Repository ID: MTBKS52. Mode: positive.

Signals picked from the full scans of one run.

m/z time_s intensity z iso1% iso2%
191.148 308 4.7e1 - - -
552.254 308 3.6e1 - - -
130.968 308 3.5e1 - - -
594.266 309 5.1e1 - - -
145.930 309 9.1e0 - - -
594.278 310 4.6e1 - - -
393.210 310 3.7e1 - - -
824.124 310 2.2e1 - - -
110.020 310 1.6e1 - - -
378.242 311 2.0e1 - - -
581.146 312 8.1e0 - - -
141.958 312 4.7e1 - - -
745.188 312 6.1e0 - - -
209.156 313 1.9e1 - - -
769.159 313 3.8e1 - - -
105.034 313 1.8e1 - - -
565.148 313 1.5e1 - - -
171.998 313 9.1e0 - - -
143.964 313 8.1e0 - - -
183.968 313 7.3e0 - - -
769.176 314 3.7e1 - - -
796.305 314 1.9e1 - - -
779.302 314 1.1e1 - - -
778.270 315 1.4e1 - - -
111.989 315 1.3e1 - - -
1530.292 317 4.5e1 - - -
592.058 317 4.4e1 - - -
590.081 317 2.6e1 - - -
629.107 317 1.1e1 - - -
525.134 317 4.4e1 - - -
757.209 317 3.4e1 - - -
983.216 318 9.1e0 - - -
984.886 318 7.1e0 - - -
431.146 318 7.1e0 - - -
507.122 320 4.3e1 - - -
606.058 320 6.1e0 - - -
837.292 320 6.1e0 - - -
158.004 321 1.8e1 - - -
182.979 322 1.5e1 - - -
757.169 322 9.1e0 - - -
111.986 323 1.8e1 - - -
114.972 323 1.6e1 - - -
100.507 323 1.3e1 - - -
145.935 323 1.4e1 - - -
115.970 324 1.7e1 - - -
835.268 324 3.6e1 - - -
479.123 324 1.7e1 - - -
141.966 325 4.2e1 - - -
102.095 325 7.1e0 - - -
520.237 325 3.2e1 - - -
520.244 326 4.0e1 - - -
802.251 326 1.1e1 - - -
113.968 327 4.2e1 - - -
186.960 327 3.7e1 - - -
111.020 328 5.1e1 - - -
283.160 328 1.4e1 - - -
111.520 328 1.0e1 - - -
158.008 329 2.3e1 - - -
156.965 329 7.9e0 - - -
815.216 329 1.0e1 - - -
111.987 330 2.1e1 - - -
772.202 330 2.2e1 - - -
156.974 331 1.0e1 - - -
761.224 332 3.1e1 1 40 -
671.201 332 2.9e1 - - -
130.010 332 7.1e0 - - -
154.990 333 1.4e1 - - -
139.992 333 9.3e0 - - -
592.203 334 3.2e1 - - -
433.243 334 3.2e1 - - -
271.207 334 1.3e1 - - -
595.302 335 3.2e1 - - -
100.510 335 1.4e1 - - -
434.257 335 8.9e0 - - -
115.966 337 1.3e1 - - -
720.220 338 4.1e1 - - -
599.320 338 3.4e1 - - -
158.007 339 1.5e1 - - -
171.995 339 1.0e1 - - -
767.320 339 1.0e1 - - -
154.994 339 1.8e1 - - -
112.015 340 2.0e1 - - -
112.018 340 2.8e1 - - -
671.199 341 2.0e1 - - -
729.687 341 6.1e0 - - -
741.205 342 3.8e1 1 64 -
111.985 342 1.7e1 - - -
115.969 343 1.4e1 - - -
159.964 343 1.2e1 - - -
158.007 345 1.4e1 - - -
130.014 346 1.1e1 - - -
510.125 346 6.5e0 - - -
110.021 347 2.2e1 - - -
433.255 347 1.2e1 - - -
111.986 348 1.7e1 - - -
659.158 348 1.4e1 - - -
451.257 348 1.3e1 - - -
111.523 348 8.1e0 - - -
112.958 348 8.0e0 - - -
556.162 349 1.5e1 - - -
831.199 350 3.0e1 - - -
112.519 350 6.1e0 - - -
468.249 350 2.2e1 - - -
227.032 351 2.6e1 - - -
121.028 353 3.1e1 - - -
145.942 353 9.6e0 - - -
111.517 354 7.1e0 - - -
358.149 355 3.2e1 - - -
831.253 355 1.5e1 - - -
925.179 355 1.3e1 - - -
311.125 355 1.8e1 - - -
115.965 356 1.8e1 - - -
169.980 356 1.6e1 - - -
1487.023 357 7.1e0 - - -
1317.385 357 8.8e0 - - -
186.963 358 3.7e1 - - -
687.197 358 2.6e1 - - -
745.213 358 2.0e1 - - -
114.978 358 9.1e0 - - -
1469.555 360 1.8e1 - - -
1312.612 360 8.1e0 - - -
184.987 360 1.4e1 - - -
422.238 361 1.4e1 - - -
700.198 362 4.3e1 - - -
757.204 362 6.1e0 - - -
1304.818 362 1.3e1 - - -
775.211 363 4.4e1 - - -
631.175 363 3.7e1 - - -
660.200 364 3.5e1 - - -
102.093 364 7.1e0 - - -
241.891 365 1.1e1 - - -
207.066 365 7.1e0 - - -
143.958 366 1.1e1 - - -
527.163 366 2.2e1 - - -
186.959 367 4.7e1 - - -
141.959 368 4.3e1 - - -
779.235 369 1.6e1 - - -
111.523 369 1.1e1 - - -
241.899 370 1.5e1 - - -
143.962 370 1.1e1 - - -
1705.442 370 8.1e0 - - -
110.020 370 2.6e1 - - -
1707.514 370 8.1e0 - - -
100.513 371 1.4e1 - - -
186.960 371 4.2e1 - - -
478.168 371 1.2e1 - - -
182.985 371 1.1e1 - - -
102.014 372 6.8e0 - - -
154.995 372 2.2e1 - - -
130.009 372 9.1e0 - - -
102.091 372 6.2e0 - - -
643.178 373 1.3e1 - - -
113.017 374 6.1e0 - - -
342.317 374 2.8e1 - - -
100.506 374 1.9e1 - - -
177.059 375 1.7e1 - - -
331.093 376 2.1e1 - - -
114.970 376 1.0e1 - - -
184.984 376 9.3e0 - - -
110.021 378 2.1e1 - - -
161.132 378 1.7e1 - - -
179.144 379 5.1e1 - - -
481.323 379 4.2e1 - - -
169.977 379 1.5e1 - - -
186.961 379 4.1e1 - - -
399.203 379 2.9e1 - - -
613.158 379 2.8e1 - - -
158.002 379 1.5e1 - - -
111.519 379 6.1e0 - - -
457.109 380 2.3e1 - - -
158.006 380 1.6e1 - - -
1048.512 380 6.1e0 - - -
475.122 380 1.9e1 - - -
442.273 381 2.5e1 - - -
145.931 381 1.3e1 - - -
112.973 381 1.1e1 - - -
102.095 381 8.1e0 - - -
114.974 382 1.0e1 - - -
111.522 382 9.1e0 - - -
824.296 383 2.5e1 - - -
479.162 383 1.3e1 - - -
418.090 383 3.4e1 - - -
743.224 383 1.3e1 - - -
1195.839 383 1.1e1 - - -
547.298 384 3.0e1 - - -
806.705 384 2.4e1 2 108 -
417.084 384 2.4e1 - - -
858.284 384 2.2e1 - - -
808.694 384 2.1e1 - - -
600.333 384 9.1e0 - - -
727.181 384 7.1e0 - - -
832.149 384 3.0e1 - - -
177.060 384 2.7e1 - - -
769.313 384 1.0e1 - - -
764.241 385 4.4e1 - - -
111.985 385 2.4e1 - - -
195.144 385 2.0e1 - - -
818.210 385 1.4e1 - - -
281.230 385 1.1e1 - - -
114.969 385 8.1e0 - - -
149.128 386 6.1e0 - - -
331.085 386 7.1e0 - - -
419.104 387 5.0e1 - - -
115.966 387 2.1e1 - - -
169.977 388 1.7e1 - - -
669.188 388 6.1e0 - - -
186.958 389 3.8e1 - - -
139.989 389 1.3e1 - - -
139.029 390 8.1e0 - - -
241.896 391 1.1e1 - - -
112.519 391 6.1e0 - - -
126.963 392 7.1e0 - - -
141.003 392 9.1e0 - - -
111.522 393 1.1e1 - - -
111.986 394 2.1e1 - - -
156.967 394 1.3e1 - - -
159.964 395 1.5e1 - - -
513.303 395 1.1e1 - - -
567.301 396 2.3e1 - - -
271.207 396 1.3e1 - - -
111.520 396 1.1e1 - - -
154.992 397 2.5e1 - - -
110.020 397 2.0e1 - - -
169.978 397 1.8e1 - - -
169.982 399 1.6e1 - - -
301.251 399 1.2e1 - - -
141.000 399 9.1e0 - - -
113.017 400 6.1e0 - - -
143.042 401 6.1e0 - - -
236.942 401 1.2e1 - - -
154.989 402 2.8e1 - - -
184.987 403 1.6e1 - - -
145.930 403 1.4e1 - - -
159.124 403 1.2e1 - - -
158.010 404 1.2e1 - - -
130.010 404 1.0e1 - - -
182.977 405 1.6e1 - - -
117.965 405 8.3e0 - - -
169.983 406 1.9e1 - - -
171.996 406 1.8e1 - - -
114.970 406 1.0e1 - - -
126.964 406 9.1e0 - - -
139.991 407 1.4e1 - - -
115.970 408 1.3e1 - - -
111.984 409 2.0e1 - - -
100.510 410 1.8e1 - - -
115.962 410 1.3e1 - - -
171.996 410 1.5e1 - - -
159.966 410 1.3e1 - - -
182.990 411 1.6e1 - - -
241.886 411 1.4e1 - - -
114.979 412 1.1e1 - - -
158.005 413 1.7e1 - - -
115.966 413 1.7e1 - - -
149.955 414 1.1e1 - - -
117.964 414 6.2e0 - - -
159.970 415 1.3e1 - - -
156.971 415 1.2e1 - - -
410.210 415 7.1e0 - - -
1048.410 416 8.1e0 - - -
111.521 417 1.2e1 - - -
113.022 418 6.4e0 - - -
599.303 418 4.8e1 - - -
112.957 419 1.1e1 - - -
557.162 419 3.1e1 - - -
111.984 419 2.0e1 - - -
143.962 419 1.4e1 - - -
497.147 420 3.4e1 - - -
821.236 420 9.1e0 - - -
117.935 421 9.1e0 - - -
169.982 421 1.6e1 - - -
117.961 423 6.3e0 - - -
156.969 423 1.5e1 - - -
139.993 423 1.4e1 - - -
1705.170 424 7.1e0 - - -
330.077 424 1.8e1 - - -
114.973 425 1.2e1 - - -
360.280 427 3.8e1 - - -
679.437 427 3.6e1 - - -
235.172 427 2.9e1 - - -
257.197 428 4.5e1 - - -
196.145 428 2.4e1 - - -
1091.507 428 2.3e1 - - -
361.278 428 1.3e1 - - -
112.515 428 9.1e0 - - -
179.155 428 6.1e0 - - -
123.120 428 6.1e0 - - -
367.194 428 4.4e1 - - -
159.121 428 3.3e1 - - -
301.073 428 2.8e1 - - -
505.358 428 2.7e1 - - -
387.154 428 2.4e1 - - -
692.358 428 2.3e1 - - -
709.388 428 2.1e1 - - -
239.181 428 1.5e1 - - -
693.377 428 1.1e1 - - -
177.130 429 3.4e1 - - -
346.261 429 2.6e1 1 23 -
133.103 429 2.3e1 - - -
135.121 429 1.8e1 - - -
112.969 429 1.1e1 - - -
776.280 429 9.9e0 - - -
223.133 429 8.1e0 - - -
115.966 429 1.6e1 - - -
295.222 430 1.1e1 - - -
201.008 430 7.1e0 - - -
155.000 430 1.3e1 - - -
315.225 430 1.0e1 - - -
385.162 431 4.3e1 - - -
557.170 432 2.3e1 - - -
145.929 432 1.2e1 - - -
267.066 432 2.0e1 - - -
661.283 433 2.4e1 - - -
156.964 434 1.1e1 - - -
110.021 435 2.6e1 - - -
297.224 435 1.6e1 - - -
159.965 435 1.3e1 - - -
149.960 435 7.1e0 - - -
100.013 435 6.1e0 - - -
186.961 436 5.0e1 - - -
130.014 436 7.1e0 - - -
169.979 437 2.1e1 - - -
113.018 437 9.1e0 - - -
112.017 438 3.7e1 - - -
275.208 438 1.6e1 - - -
143.961 438 1.4e1 - - -
171.999 438 1.5e1 - - -
139.990 439 1.9e1 - - -
182.984 439 1.7e1 - - -
241.882 439 1.3e1 - - -
143.966 439 1.5e1 - - -
112.956 439 1.1e1 - - -
236.946 439 1.1e1 - - -
159.968 440 1.1e1 - - -
111.523 441 1.4e1 - - -
303.886 442 8.1e0 - - -
117.957 442 1.0e1 - - -
141.009 443 6.1e0 - - -
473.141 443 2.7e1 - - -
156.968 444 1.5e1 - - -
433.111 444 1.2e1 - - -
113.021 444 8.1e0 - - -
432.117 444 1.9e1 - - -
112.520 444 1.0e1 - - -
115.968 445 2.3e1 - - -
114.975 445 1.2e1 - - -
114.971 446 1.1e1 - - -
433.098 446 7.1e0 - - -
112.960 446 1.7e1 - - -
143.960 447 1.2e1 - - -
169.982 448 2.0e1 - - -
117.937 448 7.1e0 - - -
100.510 449 2.1e1 - - -
148.122 449 8.1e0 - - -
111.985 450 2.7e1 - - -
139.991 450 2.1e1 - - -
283.072 450 2.6e1 - - -
145.932 450 1.2e1 - - -
147.119 451 4.5e1 - - -
211.139 451 2.1e1 - - -
613.311 452 4.4e1 - - -
121.109 452 8.1e0 - - -
107.087 452 8.0e0 - - -
171.994 452 1.6e1 - - -
384.172 452 1.5e1 - - -
305.091 452 1.1e1 - - -
369.194 453 2.5e1 - - -
100.513 453 1.7e1 - - -
123.115 453 7.1e0 - - -
426.182 453 2.3e1 - - -
159.963 453 6.6e0 - - -
685.444 454 3.7e1 - - -
683.476 454 3.7e1 - - -
720.425 454 2.7e1 - - -
426.173 454 2.1e1 - - -
253.075 454 1.8e1 - - -
150.140 454 1.7e1 - - -
407.173 454 1.3e1 - - -
159.120 454 4.0e1 - - -
1097.535 454 2.4e1 - - -
696.391 454 1.3e1 - - -
177.129 455 4.9e1 - - -
213.151 455 4.3e1 - - -
267.071 455 4.3e1 - - -
301.257 455 2.0e1 - - -
323.090 455 3.3e1 - - -
367.155 455 2.8e1 - - -
325.097 455 1.0e1 - - -
102.090 455 8.1e0 - - -
608.474 456 7.1e0 - - -
112.020 456 3.6e1 - - -
481.316 457 1.9e1 - - -
100.509 457 1.2e1 - - -
113.964 458 4.9e1 - - -
117.950 458 6.8e0 - - -
186.961 458 3.6e1 - - -
135.119 459 4.5e1 - - -
569.371 459 3.7e1 - - -
749.323 459 3.2e1 - - -
105.072 459 2.4e1 - - -
